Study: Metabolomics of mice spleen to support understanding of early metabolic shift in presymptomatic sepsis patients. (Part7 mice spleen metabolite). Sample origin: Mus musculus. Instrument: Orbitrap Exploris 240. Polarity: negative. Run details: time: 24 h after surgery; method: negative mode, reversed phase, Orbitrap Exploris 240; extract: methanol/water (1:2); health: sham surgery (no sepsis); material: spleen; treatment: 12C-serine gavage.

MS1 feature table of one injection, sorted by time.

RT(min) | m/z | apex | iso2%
9.27 | 423.075 | 7.7e4 | -
9.27 | 470.074 | 7.5e4 | -
9.27 | 490.132 | 5.8e4 | -
9.31 | 223.901 | 1.2e5 | -
9.31 | 250.145 | 8.0e4 | -
9.32 | 371.292 | 7.6e4 | -
9.35 | 485.279 | 5.0e5 | -
9.36 | 102.934 | 7.9e4 | -
9.41 | 223.901 | 1.1e5 | -
9.42 | 484.163 | 7.6e4 | -
9.42 | 378.157 | 6.2e4 | -
9.43 | 529.306 | 2.9e5 | -
9.43 | 361.166 | 8.6e4 | -
9.44 | 492.195 | 1.1e5 | 37
9.44 | 502.224 | 5.6e4 | -
9.45 | 482.166 | 1.4e5 | -
9.45 | 471.115 | 1.2e5 | -
9.45 | 410.162 | 9.6e4 | -
9.45 | 539.102 | 8.3e4 | -
9.46 | 393.172 | 2.5e5 | -
9.46 | 461.159 | 1.1e5 | -
9.46 | 511.829 | 7.5e4 | -
9.46 | 607.090 | 6.8e4 | -
9.47 | 195.874 | 8.8e4 | -
9.47 | 666.060 | 6.9e4 | -
9.47 | 289.895 | 6.1e4 | -
9.47 | 327.831 | 5.6e4 | -
9.49 | 573.332 | 2.1e5 | -
9.54 | 617.358 | 1.2e5 | -
9.56 | 219.951 | 9.2e4 | -
9.56 | 102.934 | 9.0e4 | -
9.58 | 538.315 | 8.2e4 | -
9.59 | 661.384 | 6.8e4 | -
9.60 | 223.902 | 1.3e5 | -
9.61 | 705.410 | 5.8e4 | -
9.64 | 219.951 | 9.9e4 | -
9.70 | 462.878 | 8.7e4 | -
9.72 | 260.917 | 6.0e4 | -
9.82 | 223.901 | 1.2e5 | -
9.93 | 223.901 | 1.2e5 | -
9.93 | 312.836 | 5.8e4 | -
9.94 | 200.859 | 1.0e5 | -
9.95 | 219.951 | 1.2e5 | -
9.96 | 205.014 | 6.3e4 | -
9.98 | 209.923 | 8.7e4 | -
9.98 | 612.332 | 7.2e4 | -
9.99 | 606.039 | 3.3e5 | 30
9.99 | 596.010 | 1.7e5 | 54
10.02 | 588.331 | 5.3e5 | 9
10.03 | 564.331 | 2.2e5 | -
10.05 | 328.098 | 3.8e5 | -
10.05 | 407.187 | 1.3e5 | -
10.05 | 341.076 | 8.2e4 | -
10.05 | 390.098 | 7.5e4 | -
10.05 | 380.070 | 5.7e4 | -
10.11 | 219.951 | 1.3e5 | -
10.11 | 201.867 | 6.1e4 | -
10.13 | 102.949 | 3.6e5 | -
10.18 | 259.872 | 5.6e4 | -
10.22 | 349.867 | 5.9e4 | -
10.26 | 381.232 | 4.2e5 | -
10.28 | 219.951 | 1.2e5 | -
10.39 | 212.921 | 5.9e4 | -
10.44 | 223.901 | 1.4e5 | -
10.46 | 425.258 | 2.4e5 | -
10.58 | 223.901 | 1.1e5 | -
10.60 | 469.284 | 1.6e5 | -
10.62 | 102.934 | 7.3e4 | -
10.66 | 223.901 | 1.0e5 | -
10.66 | 411.881 | 6.4e4 | -
10.69 | 219.951 | 1.1e5 | -
10.69 | 93.909 | 6.9e4 | -
10.72 | 513.311 | 1.1e5 | -
10.74 | 223.902 | 1.4e5 | -
10.75 | 219.951 | 1.5e5 | -
10.80 | 462.878 | 8.6e4 | -
10.81 | 321.211 | 7.0e4 | -
10.82 | 102.934 | 7.8e4 | -
10.82 | 191.932 | 6.7e4 | -
10.84 | 557.337 | 6.3e4 | -
10.94 | 223.902 | 1.2e5 | -
10.94 | 142.929 | 5.5e4 | -
10.95 | 212.921 | 6.3e4 | -
10.95 | 601.363 | 6.1e4 | -
11.09 | 200.859 | 1.3e5 | -
11.15 | 223.902 | 1.5e5 | -
11.21 | 219.951 | 1.2e5 | -
11.21 | 175.962 | 6.0e4 | -
11.38 | 223.902 | 1.3e5 | -
11.39 | 102.934 | 7.7e4 | -
11.45 | 119.908 | 2.7e5 | -
11.45 | 129.867 | 1.8e5 | -
11.51 | 223.901 | 1.5e5 | -
11.59 | 219.951 | 1.2e5 | -
11.66 | 223.901 | 1.2e5 | -
11.73 | 223.901 | 1.1e5 | -
11.73 | 353.849 | 5.8e4 | -
11.75 | 219.951 | 1.0e5 | -
11.75 | 680.058 | 8.7e4 | -
11.75 | 670.029 | 6.1e4 | -
